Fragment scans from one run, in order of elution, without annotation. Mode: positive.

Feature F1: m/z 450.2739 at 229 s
strong (>30%): 447.2362 226.1206 288.1700 230.9870 233.0833 441.2417 205.1332 177.1150
medium (5-30%): 339.1974 178.1150 361.1293 195.1503 285.1205 321.0708 321.1209 315.0416 236.0813 326.2687

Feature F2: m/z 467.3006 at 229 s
strong (>30%): 331.1725 221.1402 177.1155 447.2368 306.1464 243.1262 349.1785 284.1418 447.7251 393.2074 195.1210 391.2033 265.1345 423.4748 463.2538
medium (5-30%): 178.1155 199.1271 285.0334

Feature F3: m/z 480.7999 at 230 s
strong (>30%): 325.6658 371.2456 267.1794 458.2205 200.1194 419.2352 420.0901 175.0959 305.1664 423.1957 263.2001 479.1480 240.1118 262.1260 316.0220 380.1308 277.1009 165.0237

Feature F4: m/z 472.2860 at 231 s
strong (>30%): 469.2450 469.7480
medium (5-30%): 470.2482 470.7509 262.1202 249.1115 267.1061 187.0778 364.1406 179.1226 409.1625 331.2213 454.1344 418.8470 282.1377 447.2335 177.1068 264.1167

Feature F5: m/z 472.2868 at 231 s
strong (>30%): 469.7514 469.2463 221.1413 177.1087 470.2530 286.0179 219.9797 358.0793 313.2040 209.1237 422.7441
medium (5-30%): 277.1103 433.6799 469.1866 442.8777 330.1595 241.1584 287.1423

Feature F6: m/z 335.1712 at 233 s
strong (>30%): 196.0867 263.1258 278.0908 251.0824 161.0690 271.1342 291.2311 306.1532 289.1570 207.0941 262.1266 240.1403 193.9447 333.2766 321.1185 207.0500 243.2128 277.0995

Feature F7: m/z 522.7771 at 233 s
strong (>30%): 491.2595
medium (5-30%): 502.2465 491.7688 502.7572 284.1402 328.1596 480.2361 492.2699 424.4726 469.2726 262.1265 329.1685 515.2341 404.9693 171.0513 509.4817 405.1943 494.7711

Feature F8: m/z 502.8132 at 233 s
strong (>30%): 195.1214 240.1075 261.1607 455.5163 334.9714 352.0043 303.1292 261.0031 350.0164 310.1480 238.1120 197.0959 326.1347 455.9391 235.1181 340.8596 363.2187 394.2076

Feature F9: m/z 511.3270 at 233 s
strong (>30%): 177.1115 479.2365 221.1375 437.2339 245.1121 375.1935 265.1702 205.1110 419.2195 494.7512 365.0721 372.1828 491.2607 238.1721 271.1308 251.0470 356.0762 327.2126

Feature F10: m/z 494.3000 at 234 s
strong (>30%): 491.7617 347.1695 492.2552 203.0842 179.1260 464.6743 346.1409 474.2503 491.2679 364.9853 337.0965 354.1134 399.0862 245.1373 307.1588 197.1263 230.1034 305.1770

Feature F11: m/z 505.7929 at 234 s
strong (>30%): 221.1403 331.1709 479.2358 321.1225 386.2441 283.1916 213.1223 287.1409 175.1062 263.1598 284.1833 377.0625 287.0226 270.0050 355.1966 376.2325
medium (5-30%): 374.1960

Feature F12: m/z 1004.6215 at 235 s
strong (>30%): 943.9942 661.4201 266.1664 641.2242 485.3123 1004.6079 223.1559 187.0559 568.7664
medium (5-30%): 944.9943 221.1367 760.4274 725.6095 787.6585 588.2233 373.0626 696.2122 767.0442

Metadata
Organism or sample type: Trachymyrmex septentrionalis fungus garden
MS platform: maXis
Study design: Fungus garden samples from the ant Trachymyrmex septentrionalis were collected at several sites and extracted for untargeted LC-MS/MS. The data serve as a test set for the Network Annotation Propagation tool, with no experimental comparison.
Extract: dichloromethane/methanol
Material: fungus garden
Method: C18 reversed phase, ESI, maXis Q-TOF
Data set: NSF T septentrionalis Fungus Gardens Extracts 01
